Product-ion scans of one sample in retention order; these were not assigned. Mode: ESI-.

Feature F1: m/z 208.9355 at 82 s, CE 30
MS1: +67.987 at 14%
Very strong, 70-100%: 56.3388, 59.7428, 78.2795, 108.3680, 171.5119.

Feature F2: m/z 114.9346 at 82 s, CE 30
Very strong, 70-100%: 114.9347. Weak, 0-10%: 45.1168, 47.5315, 47.6470, 58.3005, 82.6244, 84.9750, 102.0706.

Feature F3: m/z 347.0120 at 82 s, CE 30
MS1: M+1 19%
Very strong, 70-100%: 102.4232, 120.8608, 132.0215, 181.4091, 189.9158, 196.4553, 201.4128, 275.6598, 338.5752.

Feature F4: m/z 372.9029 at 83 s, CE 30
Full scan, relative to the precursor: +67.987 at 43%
Very strong, 70-100%: 174.9568. Strong, 30-70%: 51.0572, 101.0581, 335.9973.

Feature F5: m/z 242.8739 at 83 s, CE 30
Very strong, 70-100%: 242.8742. Strong, 30-70%: 146.9622, 174.9566. Medium, 10-30%: 58.8691, 59.7688, 71.8207, 84.4530, 93.8312, 141.7792.

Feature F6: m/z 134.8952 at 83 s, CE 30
Very strong, 70-100%: 134.8953. Weak, 0-10%: 57.9805, 122.9442.

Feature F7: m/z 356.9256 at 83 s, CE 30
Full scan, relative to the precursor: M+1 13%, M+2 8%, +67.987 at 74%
Very strong, 70-100%: 57.5128, 125.9598, 174.9569. Strong, 30-70%: 68.7432, 82.5686, 185.4892.

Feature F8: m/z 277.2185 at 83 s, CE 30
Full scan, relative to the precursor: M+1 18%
Very strong, 70-100%: 277.2211. Strong, 30-70%: 56.8243, 93.3424, 132.1187, 142.9691, 174.7721, 205.3046.

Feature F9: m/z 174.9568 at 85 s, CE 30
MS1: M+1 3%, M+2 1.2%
Very strong, 70-100%: 146.9619. Medium, 10-30%: 44.9984. Weak, 0-10%: 112.0492, 118.9669, 130.0601, 156.9445, 174.9569.

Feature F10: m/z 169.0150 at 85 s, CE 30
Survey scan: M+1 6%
Very strong, 70-100%: 125.0254, 169.0151.

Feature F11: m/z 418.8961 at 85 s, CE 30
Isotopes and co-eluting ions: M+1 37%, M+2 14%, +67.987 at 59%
Very strong, 70-100%: 174.9576. Strong, 30-70%: 55.6244, 84.1430, 86.7575, 210.8427.

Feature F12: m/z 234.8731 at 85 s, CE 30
Very strong, 70-100%: 234.8733. Medium, 10-30%: 55.0389, 64.8962, 117.0261, 188.1902.

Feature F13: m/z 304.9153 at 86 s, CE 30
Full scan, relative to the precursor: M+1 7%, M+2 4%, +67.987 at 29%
Very strong, 70-100%: 174.9568. Strong, 30-70%: 146.9619. Weak, 0-10%: 248.9268.

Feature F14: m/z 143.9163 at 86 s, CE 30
Very strong, 70-100%: 99.9264. Strong, 30-70%: 143.9169. Weak, 0-10%: 87.0473.

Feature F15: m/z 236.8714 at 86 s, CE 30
Very strong, 70-100%: 236.8727. Medium, 10-30%: 55.4629, 58.3899, 65.8260, 82.7264, 91.6929, 109.8083, 137.7678, 215.4203, 231.3523.

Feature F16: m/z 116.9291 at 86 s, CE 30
Very strong, 70-100%: 116.9291. Weak, 0-10%: 73.0299, 99.9263.

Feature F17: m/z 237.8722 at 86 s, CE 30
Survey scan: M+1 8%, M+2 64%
Very strong, 70-100%: 237.8722. Medium, 10-30%: 129.8134, 137.0544.

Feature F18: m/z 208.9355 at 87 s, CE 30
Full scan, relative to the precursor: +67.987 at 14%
Very strong, 70-100%: 105.0761, 159.2344.

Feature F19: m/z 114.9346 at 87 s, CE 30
Very strong, 70-100%: 114.9347. Weak, 0-10%: 41.0849, 55.7213, 65.3307, 68.3413, 84.5352, 90.3871.

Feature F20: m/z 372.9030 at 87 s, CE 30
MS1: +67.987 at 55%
Very strong, 70-100%: 174.9573. Strong, 30-70%: 50.8595, 57.3109, 74.3133, 82.4257, 96.5331, 189.8750, 267.3952, 289.4660, 312.4329.

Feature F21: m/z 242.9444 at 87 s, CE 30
Very strong, 70-100%: 174.9577. Strong, 30-70%: 72.0696.

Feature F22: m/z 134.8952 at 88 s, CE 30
Very strong, 70-100%: 134.8953. Weak, 0-10%: 49.4370, 54.7445, 57.6184, 58.5662.

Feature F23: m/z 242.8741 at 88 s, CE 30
Very strong, 70-100%: 242.8749. Strong, 30-70%: 174.9566. Medium, 10-30%: 52.2742, 69.4688, 71.7017, 97.1404, 146.9612, 169.6526.

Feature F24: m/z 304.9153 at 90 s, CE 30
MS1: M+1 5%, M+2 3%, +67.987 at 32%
Very strong, 70-100%: 174.9568. Medium, 10-30%: 146.9618. Weak, 0-10%: 248.9264.

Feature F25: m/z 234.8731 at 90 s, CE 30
Very strong, 70-100%: 234.8730. Medium, 10-30%: 61.4785, 79.1793, 81.5763, 89.9952, 148.9401, 172.5124.

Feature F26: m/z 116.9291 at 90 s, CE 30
Very strong, 70-100%: 116.9291. Weak, 0-10%: 73.0299, 99.9262.

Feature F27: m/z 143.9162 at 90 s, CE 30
Very strong, 70-100%: 99.9264. Medium, 10-30%: 99.9339, 143.9169. Weak, 0-10%: 58.9531.

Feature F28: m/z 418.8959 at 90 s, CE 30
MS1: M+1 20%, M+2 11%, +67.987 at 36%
Very strong, 70-100%: 174.9570. Strong, 30-70%: 180.6166. Medium, 10-30%: 56.8108, 61.6896, 85.6756, 126.4793, 302.8344, 404.5757.

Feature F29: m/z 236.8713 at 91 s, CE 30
Very strong, 70-100%: 236.8720. Medium, 10-30%: 63.6091, 71.2532, 76.8804, 145.5216, 155.1636.

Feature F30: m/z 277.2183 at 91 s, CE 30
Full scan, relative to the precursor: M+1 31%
Very strong, 70-100%: 277.2196. Strong, 30-70%: 51.6366, 139.3968. Medium, 10-30%: 50.3964, 63.8735, 70.5011, 72.2853, 87.4676, 115.3288, 188.1550.

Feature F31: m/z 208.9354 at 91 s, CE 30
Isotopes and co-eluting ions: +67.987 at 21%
Very strong, 70-100%: 77.9564, 87.7319, 108.5948, 114.8648, 160.0249.

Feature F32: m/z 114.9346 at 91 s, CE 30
Very strong, 70-100%: 114.9348. Weak, 0-10%: 100.8987.

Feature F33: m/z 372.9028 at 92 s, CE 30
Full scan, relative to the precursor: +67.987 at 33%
Very strong, 70-100%: 174.9573. Strong, 30-70%: 61.8369, 69.5913, 81.4815, 113.2072, 199.2613, 278.6066.

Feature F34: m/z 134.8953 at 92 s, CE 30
Very strong, 70-100%: 134.8953. Weak, 0-10%: 56.4799, 66.4876, 104.5397.

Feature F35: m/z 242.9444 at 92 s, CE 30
Very strong, 70-100%: 174.9570, 193.2362, 205.7758, 229.2885.

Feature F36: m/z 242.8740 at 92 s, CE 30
Very strong, 70-100%: 242.8755. Medium, 10-30%: 73.1005, 139.8514, 174.8483, 174.9551, 190.0471.

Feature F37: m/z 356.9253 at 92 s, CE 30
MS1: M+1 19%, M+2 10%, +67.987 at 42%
Very strong, 70-100%: 51.3565, 84.2839, 103.1536, 174.9567.

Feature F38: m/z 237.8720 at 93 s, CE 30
Very strong, 70-100%: 237.8724. Medium, 10-30%: 52.5578, 53.5892, 68.6476, 123.8129, 131.4788.

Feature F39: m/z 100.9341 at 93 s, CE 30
Very strong, 70-100%: 73.0299. Strong, 30-70%: 100.9343. Medium, 10-30%: 57.0350, 59.0143, 99.0398.

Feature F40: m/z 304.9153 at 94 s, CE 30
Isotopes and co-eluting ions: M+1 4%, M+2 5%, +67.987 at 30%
Very strong, 70-100%: 174.9567. Strong, 30-70%: 146.9618. Weak, 0-10%: 175.9594, 248.9257.

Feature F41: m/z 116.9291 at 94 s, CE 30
Very strong, 70-100%: 116.9291. Weak, 0-10%: 73.0298, 99.9263.

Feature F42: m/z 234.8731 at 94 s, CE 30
Very strong, 70-100%: 234.8737. Medium, 10-30%: 105.8519, 151.1434, 196.0559.

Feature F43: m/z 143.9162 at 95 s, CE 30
Very strong, 70-100%: 99.9262. Strong, 30-70%: 143.9166.

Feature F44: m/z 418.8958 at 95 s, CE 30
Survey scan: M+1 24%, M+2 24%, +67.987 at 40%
Very strong, 70-100%: 174.9575. Strong, 30-70%: 53.6506, 67.3457, 116.3165, 392.1023. Medium, 10-30%: 53.2878, 137.4693.

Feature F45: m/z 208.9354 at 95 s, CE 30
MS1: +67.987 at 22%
Very strong, 70-100%: 48.9079, 51.8982, 51.9146, 92.0937, 99.9598, 121.8980, 159.0242, 171.0744, 177.1216, 205.8277.

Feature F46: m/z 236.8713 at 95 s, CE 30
Very strong, 70-100%: 236.8721. Strong, 30-70%: 58.8615. Medium, 10-30%: 94.2492, 133.5483.

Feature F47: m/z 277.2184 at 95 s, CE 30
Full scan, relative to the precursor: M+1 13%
Very strong, 70-100%: 65.2901, 148.3263, 277.2196. Strong, 30-70%: 64.2026, 69.1223.

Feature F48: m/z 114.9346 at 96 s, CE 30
Very strong, 70-100%: 114.9345. Weak, 0-10%: 46.9407, 48.3894, 71.0149, 72.4241, 86.7178, 90.2348.

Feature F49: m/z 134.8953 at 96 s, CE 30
Very strong, 70-100%: 134.8954. Weak, 0-10%: 41.5067, 45.4780, 46.6333, 115.2952, 121.8224.

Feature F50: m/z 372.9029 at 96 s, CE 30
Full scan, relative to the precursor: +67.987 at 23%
Very strong, 70-100%: 65.1387, 65.4940, 76.3954, 107.1765, 135.1996, 144.9601, 147.0293, 174.9571, 187.6900, 189.4398.

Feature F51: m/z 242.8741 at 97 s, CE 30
Very strong, 70-100%: 242.8740. Strong, 30-70%: 68.4501, 77.6613, 92.5831, 93.6041, 98.1858.

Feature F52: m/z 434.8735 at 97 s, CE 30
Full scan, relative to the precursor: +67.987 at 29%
Very strong, 70-100%: 174.9575. Strong, 30-70%: 82.1665, 132.7006.

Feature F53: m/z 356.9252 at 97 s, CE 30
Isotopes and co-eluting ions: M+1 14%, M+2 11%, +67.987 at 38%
Very strong, 70-100%: 104.9404, 122.6172, 174.9566. Strong, 30-70%: 67.3464, 81.9829.

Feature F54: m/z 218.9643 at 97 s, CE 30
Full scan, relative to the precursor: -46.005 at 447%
Very strong, 70-100%: 50.2401, 108.6656, 127.8713, 129.6447, 139.3743.

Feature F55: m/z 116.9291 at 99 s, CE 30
Very strong, 70-100%: 116.9292. Weak, 0-10%: 73.0299, 99.9263.

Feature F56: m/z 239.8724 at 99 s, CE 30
Very strong, 70-100%: 239.8725. Medium, 10-30%: 51.3008, 54.6140, 67.9222, 71.5916, 85.7164, 117.4542.

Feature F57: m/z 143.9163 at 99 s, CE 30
Very strong, 70-100%: 99.9264. Medium, 10-30%: 89.1183, 100.9263, 143.9168.

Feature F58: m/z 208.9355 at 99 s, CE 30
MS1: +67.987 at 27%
Very strong, 70-100%: 89.3662, 168.1750.

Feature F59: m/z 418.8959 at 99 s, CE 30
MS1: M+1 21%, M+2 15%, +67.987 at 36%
Very strong, 70-100%: 174.9568. Strong, 30-70%: 95.0059, 99.2187, 186.4946, 263.5831, 343.0765.

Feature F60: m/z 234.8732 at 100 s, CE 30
Very strong, 70-100%: 234.8727. Medium, 10-30%: 51.9764, 143.8952, 198.7923.

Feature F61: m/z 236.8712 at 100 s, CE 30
Very strong, 70-100%: 236.8711. Medium, 10-30%: 122.9945, 125.8432, 177.1393.

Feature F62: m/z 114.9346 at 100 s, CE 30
Very strong, 70-100%: 114.9347. Weak, 0-10%: 44.9985, 59.0141, 71.0143, 71.0506, 97.9320, 102.9893.

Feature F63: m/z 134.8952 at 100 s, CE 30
Very strong, 70-100%: 134.8952. Weak, 0-10%: 98.9882.

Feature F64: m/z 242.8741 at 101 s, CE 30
Very strong, 70-100%: 242.8741. Strong, 30-70%: 146.9626. Medium, 10-30%: 56.7520, 60.1715, 79.5978, 110.0545, 113.3897, 137.4092, 164.2262.

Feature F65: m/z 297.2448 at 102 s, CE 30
Very strong, 70-100%: 297.2462. Strong, 30-70%: 58.0820, 84.0094. Medium, 10-30%: 108.0948.

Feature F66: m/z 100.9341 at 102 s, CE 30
Very strong, 70-100%: 73.0299. Strong, 30-70%: 100.9347. Medium, 10-30%: 57.0349, 59.0142.

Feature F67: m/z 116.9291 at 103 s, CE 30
Very strong, 70-100%: 116.9292. Weak, 0-10%: 73.0299, 99.9262.

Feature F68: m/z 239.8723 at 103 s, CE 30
Very strong, 70-100%: 239.8728. Medium, 10-30%: 50.7259, 71.8482, 121.6515, 222.8610.

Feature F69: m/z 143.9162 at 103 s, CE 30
Very strong, 70-100%: 99.9263. Medium, 10-30%: 53.5608, 57.4262, 110.6647, 125.0546, 143.9164. Weak, 0-10%: 72.1091, 74.4804, 85.5347, 98.2181.

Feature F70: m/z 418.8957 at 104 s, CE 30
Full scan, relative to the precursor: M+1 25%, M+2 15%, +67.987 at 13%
Very strong, 70-100%: 174.9574. Medium, 10-30%: 68.0884, 98.0710, 176.9159, 297.2747.

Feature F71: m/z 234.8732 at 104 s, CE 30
Very strong, 70-100%: 234.8728. Medium, 10-30%: 54.2237, 58.8560, 117.2793, 118.4543, 148.6458.

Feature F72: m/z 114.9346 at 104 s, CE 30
Very strong, 70-100%: 114.9346. Weak, 0-10%: 52.4265, 55.7571, 56.1183, 72.3311.

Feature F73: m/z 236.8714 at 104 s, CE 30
Very strong, 70-100%: 236.8720. Medium, 10-30%: 50.6727, 68.5952, 82.7048, 109.3510, 122.4586, 195.7396.

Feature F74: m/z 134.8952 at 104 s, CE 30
Very strong, 70-100%: 134.8954. Weak, 0-10%: 119.9426.

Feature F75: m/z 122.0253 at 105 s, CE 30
Very strong, 70-100%: 122.0256. Medium, 10-30%: 94.0299.

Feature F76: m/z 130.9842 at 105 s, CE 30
Very strong, 70-100%: 102.9897. Strong, 30-70%: 40.1506, 41.1204, 66.6644, 82.6697.

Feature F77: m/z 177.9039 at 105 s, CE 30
Very strong, 70-100%: 177.9035. Strong, 30-70%: 41.7630, 58.7754, 68.6547, 135.7919, 145.6286, 158.1575.

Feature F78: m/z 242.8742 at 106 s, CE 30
Very strong, 70-100%: 242.8749. Medium, 10-30%: 72.8008, 108.6641, 142.8838, 163.5748.

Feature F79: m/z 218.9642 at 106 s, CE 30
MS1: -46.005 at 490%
Very strong, 70-100%: 51.3599, 59.0168, 60.6972, 64.5842, 94.7027, 146.1559, 148.7514.

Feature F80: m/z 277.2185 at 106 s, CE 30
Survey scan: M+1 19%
Very strong, 70-100%: 277.2188. Strong, 30-70%: 97.7731, 135.2434, 217.4216, 250.3461.

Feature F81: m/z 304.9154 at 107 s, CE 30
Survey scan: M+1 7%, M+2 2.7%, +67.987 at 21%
Very strong, 70-100%: 174.9565. Strong, 30-70%: 146.9622. Medium, 10-30%: 54.6503, 56.2554, 60.3076, 113.4641, 120.4080, 144.4207, 280.3134.

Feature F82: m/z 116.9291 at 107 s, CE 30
Very strong, 70-100%: 116.9292. Weak, 0-10%: 73.0299, 99.9263.

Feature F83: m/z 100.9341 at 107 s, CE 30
Very strong, 70-100%: 73.0300, 100.9343. Medium, 10-30%: 57.0350, 59.0140.

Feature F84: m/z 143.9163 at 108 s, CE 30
Very strong, 70-100%: 99.9264. Strong, 30-70%: 143.9168. Weak, 0-10%: 57.5307, 58.8815, 69.8423, 76.6540, 128.6394.

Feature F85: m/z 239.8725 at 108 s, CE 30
Very strong, 70-100%: 239.8720. Strong, 30-70%: 236.2139. Medium, 10-30%: 109.0238.

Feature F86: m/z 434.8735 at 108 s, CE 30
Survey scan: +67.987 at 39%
Very strong, 70-100%: 174.9571. Strong, 30-70%: 53.0637, 56.1221, 65.7421, 101.1695, 104.0102, 137.5351, 167.3837, 192.3181. Medium, 10-30%: 80.4931.

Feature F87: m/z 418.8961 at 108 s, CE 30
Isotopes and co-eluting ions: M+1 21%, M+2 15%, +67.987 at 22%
Very strong, 70-100%: 174.9566. Medium, 10-30%: 414.7495.

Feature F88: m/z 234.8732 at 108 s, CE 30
Very strong, 70-100%: 234.8747. Medium, 10-30%: 84.1647, 104.7210, 125.1307.

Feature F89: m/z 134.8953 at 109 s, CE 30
Very strong, 70-100%: 134.8952. Weak, 0-10%: 47.0466, 84.3723, 120.3951.

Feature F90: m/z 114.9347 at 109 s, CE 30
Very strong, 70-100%: 114.9348. Weak, 0-10%: 49.0544, 61.0609, 71.1025, 86.9946, 102.9888.

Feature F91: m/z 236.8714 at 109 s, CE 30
Very strong, 70-100%: 236.8720. Strong, 30-70%: 57.8687, 62.3235, 81.1453, 115.5637. Medium, 10-30%: 76.5575, 78.5572.

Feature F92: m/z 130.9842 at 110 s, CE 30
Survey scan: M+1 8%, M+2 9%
Very strong, 70-100%: 102.9897. Strong, 30-70%: 42.1989, 48.0795, 48.5528, 51.7734, 61.7253, 67.3472, 113.4376.

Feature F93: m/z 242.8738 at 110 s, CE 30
Very strong, 70-100%: 242.8745. Medium, 10-30%: 50.0494, 61.0696, 76.8980, 98.9029, 174.9609, 215.1373, 240.8124.

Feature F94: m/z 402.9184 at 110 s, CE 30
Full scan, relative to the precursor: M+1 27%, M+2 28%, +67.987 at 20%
Very strong, 70-100%: 174.9576. Strong, 30-70%: 86.3670, 94.7393, 110.2275, 151.7458, 169.7277, 170.5750, 196.0063, 233.6254.

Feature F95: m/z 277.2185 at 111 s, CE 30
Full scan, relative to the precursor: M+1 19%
Very strong, 70-100%: 277.2187. Strong, 30-70%: 72.5874, 151.8458, 156.3201, 176.4506, 199.6534, 270.6303.

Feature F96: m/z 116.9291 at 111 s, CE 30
Very strong, 70-100%: 116.9291. Weak, 0-10%: 73.0299, 99.9263.

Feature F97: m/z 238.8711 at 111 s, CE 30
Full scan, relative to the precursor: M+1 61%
Very strong, 70-100%: 238.8702. Medium, 10-30%: 101.3930.

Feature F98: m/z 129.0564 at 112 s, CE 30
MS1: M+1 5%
Very strong, 70-100%: 59.0142, 129.0563.

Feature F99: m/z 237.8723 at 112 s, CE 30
Very strong, 70-100%: 237.8728. Medium, 10-30%: 153.9787, 233.8050.

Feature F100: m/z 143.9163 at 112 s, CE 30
Very strong, 70-100%: 99.9262. Medium, 10-30%: 143.9166. Weak, 0-10%: 47.7308, 48.2318, 68.4529, 88.6516, 88.6956, 115.9399.

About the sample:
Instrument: Thermo Orbitrap Exploris 120
Method: negative ion mode
Material: sterilized milk culture
Strain: isolate A40
Treatment: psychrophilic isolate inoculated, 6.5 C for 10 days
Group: psychrophile
Run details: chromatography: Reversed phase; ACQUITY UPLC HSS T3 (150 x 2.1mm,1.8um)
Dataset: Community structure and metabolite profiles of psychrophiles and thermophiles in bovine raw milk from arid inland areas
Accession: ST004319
